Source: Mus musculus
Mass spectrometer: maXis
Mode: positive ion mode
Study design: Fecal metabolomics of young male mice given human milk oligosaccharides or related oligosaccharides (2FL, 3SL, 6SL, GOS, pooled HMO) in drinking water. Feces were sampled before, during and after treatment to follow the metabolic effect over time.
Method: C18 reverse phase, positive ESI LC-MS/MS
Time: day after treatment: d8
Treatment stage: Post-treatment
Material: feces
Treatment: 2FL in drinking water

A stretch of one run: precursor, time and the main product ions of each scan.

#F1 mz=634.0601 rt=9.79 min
peakList = [(634.0587, 100), (631.3752, 5), (632.1204, 4), (631.6285, 3), (389.2307, 3), (447.2739, 3), (505.3082, 3), (621.3882, 2), (117.0852, 2), (409.2450, 2), (417.2411, 2), (563.3464, 2), (331.1942, 2), (521.3067, 2), (496.8040, 2), (313.1840, 2), (333.1779, 2), (99.0755, 1), (504.3050, 1), (233.1611, 1), (445.2581, 1), (115.0686, 1), (448.2768, 1), (419.2450, 1), (475.2809, 1), (487.2985, 1), (405.2278, 1), (449.2485, 1)]

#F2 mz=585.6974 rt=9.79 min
peakList = [(585.6976, 100), (563.3472, 4), (117.0833, 3), (491.2840, 3), (583.7302, 3), (431.2569, 3), (479.2516, 3), (564.3621, 3), (505.3005, 3), (79.0624, 3), (581.3128, 3), (465.2424, 3), (389.2272, 3), (184.8779, 3), (375.2185, 3), (550.3434, 2), (576.3616, 2), (233.1641, 2), (448.2761, 2), (177.9735, 2), (368.1938, 2)]

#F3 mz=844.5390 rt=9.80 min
peakList = [(844.5393, 100), (790.4821, 4), (505.3114, 3), (563.3428, 2), (790.8170, 2), (447.2725, 2), (389.2298, 2), (117.0859, 2), (621.3884, 2), (841.5486, 1), (233.1628, 1), (795.5029, 1), (841.8731, 1), (737.4615, 1), (790.1552, 1), (679.4263, 1), (186.1147, 1), (255.1470, 1), (791.4998, 1), (215.1339, 1), (313.1805, 1), (738.4647, 1), (843.0314, 1), (842.2125, 1), (506.3086, 1), (819.8279, 1), (742.4860, 1), (157.0977, 1)]

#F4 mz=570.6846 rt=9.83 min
peakList = [(570.6837, 100), (331.1945, 4), (313.1870, 4), (505.3012, 3), (447.2659, 3), (389.2270, 3), (409.2478, 2), (390.2373, 2), (408.2372, 2), (380.2205, 2), (438.2597, 2), (467.2792, 2), (563.3459, 2), (506.3109, 2), (233.1614, 2), (551.2896, 2), (284.2786, 2), (184.8842, 2), (551.4390, 2), (496.7911, 1), (562.8785, 1)]

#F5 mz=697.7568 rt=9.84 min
peakList = [(697.7563, 100), (419.2339, 2), (389.2268, 2), (117.0835, 2), (233.1589, 1), (157.1138, 1), (377.1914, 1), (103.0308, 1), (496.3064, 1), (446.2617, 1), (424.2429, 1), (563.3402, 1), (103.0711, 1), (461.2593, 1), (425.2415, 1), (595.3330, 1), (445.2511, 1), (467.2768, 1), (505.3009, 1), (431.2548, 1), (475.7803, 1), (477.2733, 1), (593.3452, 1), (395.2262, 1), (468.2740, 1), (565.3210, 1), (133.0783, 1), (521.2978, 1)]

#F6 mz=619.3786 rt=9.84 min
peakList = [(619.3778, 100), (539.9738, 4), (389.2281, 3), (331.1902, 3), (447.2639, 2), (505.3017, 2), (419.2362, 2), (405.2226, 2), (477.9634, 2), (563.3387, 2), (117.0837, 2), (413.9471, 2), (438.2471, 2), (616.8501, 2), (351.9339, 1), (424.2458, 1), (453.2539, 1), (482.7888, 1), (448.2665, 1), (395.2271, 1), (475.9676, 1), (511.8097, 1), (108.0785, 1), (614.4019, 1), (313.1785, 1)]

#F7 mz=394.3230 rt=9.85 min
peakList = [(394.3224, 100), (134.0881, 23), (323.2424, 5), (322.2347, 4), (135.0921, 3), (206.1082, 3), (106.0584, 2), (158.9538, 2), (133.0778, 1), (226.9361, 1), (324.2452, 1), (353.1872, 1), (379.2964, 1), (207.1008, 1), (134.1220, 1), (355.2297, 1), (323.1029, 1), (164.0738, 1), (196.0579, 1), (241.2167, 1), (320.0479, 1), (285.0981, 1), (150.0266, 1), (192.1859, 1), (310.3497, 1), (137.1781, 1), (288.0884, 1), (352.1009, 1)]

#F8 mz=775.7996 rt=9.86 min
peakList = [(775.8005, 100), (727.4368, 4), (727.1016, 3), (726.7728, 3), (345.1823, 2), (349.1580, 2), (712.4283, 2), (432.2464, 2), (498.7802, 2), (108.0771, 2), (490.2820, 2), (468.2677, 2), (722.4268, 2), (698.0911, 2), (446.2581, 2), (709.4199, 2), (721.7618, 2), (770.4476, 2), (772.1089, 2), (504.2904, 2), (773.7762, 2), (541.3088, 2), (512.2935, 1), (739.4478, 1), (87.0358, 1), (728.4400, 1), (329.1725, 1), (391.1995, 1)]

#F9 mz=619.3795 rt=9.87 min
peakList = [(619.3785, 100), (539.9758, 5), (389.2307, 3), (447.2643, 2), (424.2475, 2), (313.1779, 2), (593.3505, 2), (448.2653, 2), (477.9629, 2), (117.0860, 2), (505.3073, 2), (535.3108, 1), (477.2790, 1), (331.1937, 1), (467.2701, 1), (482.2863, 1), (413.9547, 1), (420.2448, 1), (395.2290, 1), (371.2183, 1), (549.3265, 1), (197.1030, 1), (617.3961, 1), (405.2278, 1)]

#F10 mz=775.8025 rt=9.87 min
peakList = [(775.8013, 100), (772.7701, 3), (177.1043, 2), (727.4420, 2), (729.4338, 2), (727.1105, 2), (497.2631, 2), (512.7986, 2), (770.5352, 2), (771.2325, 2), (157.1113, 2), (728.1243, 2), (534.8089, 2), (726.7667, 2), (518.3204, 2), (613.3506, 2), (333.1700, 2), (536.3154, 2), (729.1036, 2), (449.2465, 2), (519.3017, 2), (173.0876, 2), (366.2066, 2), (491.2776, 2), (649.8751, 2), (728.4171, 2), (144.0662, 1), (469.2658, 1)]

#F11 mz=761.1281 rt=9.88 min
peakList = [(761.1289, 100), (133.0776, 5), (712.4249, 5), (712.0933, 3), (117.0829, 3), (713.4213, 3), (439.2488, 3), (712.7679, 3), (349.1599, 2), (381.2118, 2), (425.2462, 2), (461.2593, 2), (115.0689, 2), (579.3310, 2), (739.4415, 2), (525.3062, 2), (713.1084, 2), (759.1224, 2), (683.0775, 2), (758.4579, 2), (432.2480, 2), (681.3998, 2), (758.7779, 2), (541.8152, 2), (410.2396, 2), (706.7603, 2), (753.4518, 2), (482.2822, 2)]

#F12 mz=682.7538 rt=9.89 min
peakList = [(682.7536, 100), (389.2289, 2), (447.2670, 2), (505.3080, 2), (117.0843, 2), (461.2640, 2), (621.3816, 2), (563.3405, 2), (634.3926, 2), (467.2822, 1), (490.2811, 1), (506.3109, 1), (409.2387, 1), (435.2292, 1), (371.2146, 1), (679.4236, 1), (175.1236, 1), (438.2604, 1), (402.2290, 1), (549.3293, 1), (388.2229, 1), (433.2534, 1), (363.1789, 1), (489.2888, 1), (432.7424, 1), (233.1623, 1), (376.2236, 1), (547.3157, 1)]
